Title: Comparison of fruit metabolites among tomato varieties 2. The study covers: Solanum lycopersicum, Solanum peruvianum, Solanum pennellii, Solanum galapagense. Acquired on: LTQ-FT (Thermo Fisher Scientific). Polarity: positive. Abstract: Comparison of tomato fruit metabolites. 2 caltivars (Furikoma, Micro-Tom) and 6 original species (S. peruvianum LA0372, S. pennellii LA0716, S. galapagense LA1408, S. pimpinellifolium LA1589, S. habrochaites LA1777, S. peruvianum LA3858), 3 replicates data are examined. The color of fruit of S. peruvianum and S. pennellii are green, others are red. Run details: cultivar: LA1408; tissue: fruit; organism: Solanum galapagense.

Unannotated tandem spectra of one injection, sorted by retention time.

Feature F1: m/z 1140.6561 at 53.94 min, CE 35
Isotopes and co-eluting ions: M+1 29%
Top, above 60% of base peak: 1081.583 1082.580
High, 25-60%: 1121.602 1122.614
Low, below 5%: 1010.507 1011.581

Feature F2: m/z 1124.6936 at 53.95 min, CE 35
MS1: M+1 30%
Top, above 60% of base peak: 1066.525
Mid, 5-25%: 995.584 1106.665
Low, below 5%: 1038.633

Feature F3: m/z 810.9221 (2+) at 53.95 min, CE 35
Top, above 60% of base peak: 736.575
High, 25-60%: 680.111
Mid, 5-25%: 666.041 722.625 737.436 788.072 793.396 1065.511 1164.500 1165.577 1221.466
Low, below 5%: 728.118 788.941 1222.470

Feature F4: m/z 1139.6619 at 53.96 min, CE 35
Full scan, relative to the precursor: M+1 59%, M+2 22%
Top, above 60% of base peak: 1081.588
High, 25-60%: 1121.550

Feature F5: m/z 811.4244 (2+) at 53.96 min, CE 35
Top, above 60% of base peak: 736.951
High, 25-60%: 680.214
Mid, 5-25%: 666.467 680.957 722.964 788.342 788.968 793.601 1165.498 1222.420
Low, below 5%: 728.097 1066.403 1164.463 1166.526

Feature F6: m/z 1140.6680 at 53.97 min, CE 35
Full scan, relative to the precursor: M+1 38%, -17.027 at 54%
Top, above 60% of base peak: 1082.584
High, 25-60%: 1081.588 1122.570
Mid, 5-25%: 1121.542

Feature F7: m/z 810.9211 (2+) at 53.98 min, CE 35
Top, above 60% of base peak: 736.289 736.964
High, 25-60%: 666.012 679.742 680.419 1164.511
Mid, 5-25%: 722.592 727.735 787.814 788.544 793.113 793.928 801.544 994.440 1065.431 1066.392 1165.528 1221.473 1222.516

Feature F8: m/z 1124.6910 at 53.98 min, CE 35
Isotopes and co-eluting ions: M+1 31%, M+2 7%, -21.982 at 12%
Top, above 60% of base peak: 1066.624
High, 25-60%: 1065.619
Mid, 5-25%: 995.580 1105.625 1106.644

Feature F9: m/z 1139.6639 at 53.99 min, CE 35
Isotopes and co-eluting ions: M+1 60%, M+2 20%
Top, above 60% of base peak: 1081.574
High, 25-60%: 1121.537

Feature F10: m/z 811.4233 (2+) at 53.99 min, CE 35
Top, above 60% of base peak: 736.759
High, 25-60%: 680.257 737.449
Mid, 5-25%: 666.342 680.955 722.811 728.080 788.334 788.995 793.616 1066.498 1164.480 1165.577 1166.581 1222.565
Low, below 5%: 723.543 802.054 1065.449

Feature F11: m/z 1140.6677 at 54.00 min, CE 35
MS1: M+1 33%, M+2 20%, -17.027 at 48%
Top, above 60% of base peak: 1082.642
High, 25-60%: 1081.723 1122.571
Mid, 5-25%: 1121.588
Low, below 5%: 1011.504

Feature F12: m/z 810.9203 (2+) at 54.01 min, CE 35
Top, above 60% of base peak: 736.542
High, 25-60%: 679.764
Mid, 5-25%: 666.013 680.442 722.282 722.975 737.399 787.794 788.557 793.074 1065.404 1164.558 1165.667 1221.564
Low, below 5%: 727.699 801.676

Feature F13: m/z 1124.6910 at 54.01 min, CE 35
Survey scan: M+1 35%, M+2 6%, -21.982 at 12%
Top, above 60% of base peak: 1066.705
High, 25-60%: 1066.103 1106.534
Mid, 5-25%: 995.592 1038.434 1067.684
Low, below 5%: 1096.682

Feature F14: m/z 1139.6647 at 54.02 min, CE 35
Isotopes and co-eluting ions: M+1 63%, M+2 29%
Top, above 60% of base peak: 1081.549
High, 25-60%: 1121.548
Low, below 5%: 1082.616

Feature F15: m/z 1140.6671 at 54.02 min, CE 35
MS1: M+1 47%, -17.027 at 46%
Top, above 60% of base peak: 1081.515 1082.576
High, 25-60%: 1122.596
Mid, 5-25%: 1121.616

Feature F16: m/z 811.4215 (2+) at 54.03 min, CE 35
Top, above 60% of base peak: 736.762
High, 25-60%: 680.231 737.489
Mid, 5-25%: 666.170 666.855 680.987 722.749 723.476 728.144 788.535 793.582 1066.551 1164.578 1165.566 1166.506 1222.505
Low, below 5%: 802.039 995.489 1065.517 1223.527

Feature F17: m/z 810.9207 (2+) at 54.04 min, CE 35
Top, above 60% of base peak: 736.299 736.958
High, 25-60%: 666.057 679.831 680.511 788.039 1164.483
Mid, 5-25%: 722.375 723.070 728.083 789.000 793.589 801.366 994.369 1065.482 1066.537 1165.496 1221.546 1222.530

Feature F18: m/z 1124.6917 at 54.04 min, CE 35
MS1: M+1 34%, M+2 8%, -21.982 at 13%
Top, above 60% of base peak: 1066.606
High, 25-60%: 1065.622 1106.590
Mid, 5-25%: 995.519 1105.595
Low, below 5%: 1096.643

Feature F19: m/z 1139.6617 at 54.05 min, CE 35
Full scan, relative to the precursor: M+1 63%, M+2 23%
Top, above 60% of base peak: 1081.531
High, 25-60%: 1121.627

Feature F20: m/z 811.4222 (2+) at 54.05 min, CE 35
Top, above 60% of base peak: 736.947
High, 25-60%: 680.520
Mid, 5-25%: 666.603 679.918 722.961 788.501 793.390 1066.433 1164.497 1165.538 1222.472
Low, below 5%: 728.029 794.220 1166.600

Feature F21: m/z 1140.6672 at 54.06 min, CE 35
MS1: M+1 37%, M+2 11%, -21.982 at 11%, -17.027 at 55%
Top, above 60% of base peak: 1081.565 1082.567
High, 25-60%: 1121.613 1122.608
Low, below 5%: 1011.563

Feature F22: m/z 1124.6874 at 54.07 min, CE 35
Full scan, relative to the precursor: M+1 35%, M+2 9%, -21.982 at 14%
Top, above 60% of base peak: 1066.617
High, 25-60%: 1106.593
Mid, 5-25%: 995.611 1065.959 1096.612
Low, below 5%: 1038.558

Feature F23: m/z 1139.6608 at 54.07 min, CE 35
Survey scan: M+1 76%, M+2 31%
Top, above 60% of base peak: 1081.563
High, 25-60%: 1121.579
Low, below 5%: 1010.596

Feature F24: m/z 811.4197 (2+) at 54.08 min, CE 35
Top, above 60% of base peak: 736.728
High, 25-60%: 680.207 737.449 788.518
Mid, 5-25%: 666.455 680.944 722.777 728.262 793.657 1065.434 1066.502 1164.634 1165.509 1222.553
Low, below 5%: 723.383 802.056 1166.625 1221.464

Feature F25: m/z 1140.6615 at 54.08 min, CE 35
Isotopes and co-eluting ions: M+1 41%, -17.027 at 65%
Top, above 60% of base peak: 1081.585 1082.600
High, 25-60%: 1121.634 1122.579

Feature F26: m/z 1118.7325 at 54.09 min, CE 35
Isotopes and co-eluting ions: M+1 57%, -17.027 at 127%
Top, above 60% of base peak: 569.435 576.081 910.261 1000.366 1091.449 1100.227
High, 25-60%: 379.371 749.707 833.550 862.537 883.641
Mid, 5-25%: 335.195 430.704 830.620

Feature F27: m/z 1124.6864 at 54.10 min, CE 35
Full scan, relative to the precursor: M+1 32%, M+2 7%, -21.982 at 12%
Top, above 60% of base peak: 1066.644
High, 25-60%: 1106.629
Mid, 5-25%: 995.655 1065.853
Low, below 5%: 1038.582

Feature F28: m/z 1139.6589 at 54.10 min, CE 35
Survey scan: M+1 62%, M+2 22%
Top, above 60% of base peak: 1081.572
High, 25-60%: 1121.580
Low, below 5%: 1010.678

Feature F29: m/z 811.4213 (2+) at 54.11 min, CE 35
Top, above 60% of base peak: 736.778
High, 25-60%: 680.240 737.459
Mid, 5-25%: 666.221 680.934 722.887 788.433 789.129 793.265 793.976 1066.399 1164.548 1165.545 1166.512 1222.574
Low, below 5%: 727.815 728.601 995.467

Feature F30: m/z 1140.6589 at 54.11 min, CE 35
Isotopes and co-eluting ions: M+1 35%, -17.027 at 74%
Top, above 60% of base peak: 1082.567
High, 25-60%: 1081.669 1122.655
Mid, 5-25%: 1121.830
Low, below 5%: 1011.634

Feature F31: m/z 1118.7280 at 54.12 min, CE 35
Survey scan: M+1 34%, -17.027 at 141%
Top, above 60% of base peak: 610.182 777.412 979.097 1026.140
High, 25-60%: 405.249 455.227 560.357 648.301 666.169 866.625 1072.652
Mid, 5-25%: 564.617 863.328 923.631 1044.878 1098.458

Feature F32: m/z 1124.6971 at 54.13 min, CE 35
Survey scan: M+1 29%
Top, above 60% of base peak: 1066.627
High, 25-60%: 1065.662
Mid, 5-25%: 995.592 1105.799 1106.644
Low, below 5%: 1067.579

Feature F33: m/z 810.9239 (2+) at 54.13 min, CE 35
Top, above 60% of base peak: 680.043 736.388 737.010
Mid, 5-25%: 666.038 680.952 722.358 723.073 727.586 788.080 793.126 793.932 994.375 1065.455 1066.497 1164.461 1165.499 1221.506 1222.593

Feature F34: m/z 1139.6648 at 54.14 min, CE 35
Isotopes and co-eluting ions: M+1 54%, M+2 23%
Top, above 60% of base peak: 1081.554
High, 25-60%: 1121.608

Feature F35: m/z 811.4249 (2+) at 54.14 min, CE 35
Top, above 60% of base peak: 736.916
High, 25-60%: 680.187
Mid, 5-25%: 666.240 680.921 722.767 728.161 788.384 793.612 1164.571 1165.530 1222.570
Low, below 5%: 738.001 1065.441 1066.574 1166.548

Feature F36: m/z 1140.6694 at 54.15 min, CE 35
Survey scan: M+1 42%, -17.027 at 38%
Top, above 60% of base peak: 1082.620
High, 25-60%: 1081.773 1122.583
Mid, 5-25%: 1121.703
Low, below 5%: 1011.565

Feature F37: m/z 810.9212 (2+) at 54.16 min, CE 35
Top, above 60% of base peak: 736.550
High, 25-60%: 679.823 680.523
Mid, 5-25%: 665.769 666.544 722.342 723.045 727.550 737.389 788.021 793.177 1065.487 1164.576 1165.567 1221.573
Low, below 5%: 1222.608

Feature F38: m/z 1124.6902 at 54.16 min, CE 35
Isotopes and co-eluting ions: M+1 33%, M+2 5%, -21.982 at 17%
Top, above 60% of base peak: 1066.677
High, 25-60%: 1065.766
Mid, 5-25%: 995.678 1105.837 1106.632
Low, below 5%: 1096.692

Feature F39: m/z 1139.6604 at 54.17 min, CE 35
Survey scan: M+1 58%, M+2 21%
Top, above 60% of base peak: 1081.549
High, 25-60%: 1121.567
Low, below 5%: 1010.566 1082.704

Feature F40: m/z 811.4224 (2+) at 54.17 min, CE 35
Top, above 60% of base peak: 736.912
High, 25-60%: 680.271
Mid, 5-25%: 666.428 681.018 722.998 788.474 793.591 1066.429 1164.579 1165.540 1222.604
Low, below 5%: 728.055 738.010 802.121 995.440 1166.526

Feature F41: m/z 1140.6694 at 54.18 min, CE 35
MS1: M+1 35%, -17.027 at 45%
Top, above 60% of base peak: 1081.607 1082.567
High, 25-60%: 1121.572 1122.547

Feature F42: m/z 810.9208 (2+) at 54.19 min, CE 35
Top, above 60% of base peak: 679.996 736.307 736.935
High, 25-60%: 788.104
Mid, 5-25%: 666.093 680.877 722.520 727.620 793.244 801.490 994.401 1065.469 1066.497 1164.499 1165.528 1221.561 1222.518
Low, below 5%: 728.444

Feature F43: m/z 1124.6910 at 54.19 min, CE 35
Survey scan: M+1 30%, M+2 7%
Top, above 60% of base peak: 1066.643
High, 25-60%: 1065.728 1106.654
Mid, 5-25%: 995.612 1096.664 1105.728
Low, below 5%: 994.615 1038.612

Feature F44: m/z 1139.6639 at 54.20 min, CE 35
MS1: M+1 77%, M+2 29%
Top, above 60% of base peak: 1081.517
High, 25-60%: 1121.576
Low, below 5%: 1082.526

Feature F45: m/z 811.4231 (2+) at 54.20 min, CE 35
Top, above 60% of base peak: 736.770
High, 25-60%: 680.181 737.466
Mid, 5-25%: 666.182 680.962 722.817 727.996 788.419 794.045 802.099 1066.443 1164.533 1165.512 1166.480 1222.557
Low, below 5%: 723.551 1065.398

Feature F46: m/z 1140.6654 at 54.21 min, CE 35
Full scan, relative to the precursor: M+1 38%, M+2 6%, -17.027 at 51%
Top, above 60% of base peak: 1082.589
High, 25-60%: 1081.593 1122.567
Mid, 5-25%: 1121.583

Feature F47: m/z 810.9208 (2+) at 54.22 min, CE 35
Top, above 60% of base peak: 736.530
High, 25-60%: 680.075
Mid, 5-25%: 665.794 666.501 680.928 722.599 737.391 788.109 793.137 1065.363 1164.513 1165.587
Low, below 5%: 727.770 1221.433 1222.458

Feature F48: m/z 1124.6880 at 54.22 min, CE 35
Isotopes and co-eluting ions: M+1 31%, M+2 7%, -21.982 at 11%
Top, above 60% of base peak: 1066.618
High, 25-60%: 1106.674
Mid, 5-25%: 995.701 1065.711

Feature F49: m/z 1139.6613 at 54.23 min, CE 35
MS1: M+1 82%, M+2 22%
Top, above 60% of base peak: 1081.542
High, 25-60%: 1121.611
Low, below 5%: 1010.562 1082.645

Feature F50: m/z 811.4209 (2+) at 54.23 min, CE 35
Top, above 60% of base peak: 680.235 737.097
High, 25-60%: 736.489 788.340
Mid, 5-25%: 666.359 667.017 680.977 722.930 728.278 789.101 793.443 794.175 1065.449 1066.422 1164.452 1165.529 1166.553 1222.501
Low, below 5%: 737.903 1221.481 1223.574

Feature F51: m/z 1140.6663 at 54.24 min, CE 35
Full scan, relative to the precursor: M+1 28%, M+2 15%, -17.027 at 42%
Top, above 60% of base peak: 1082.578
High, 25-60%: 1081.533 1122.609
Mid, 5-25%: 1121.602
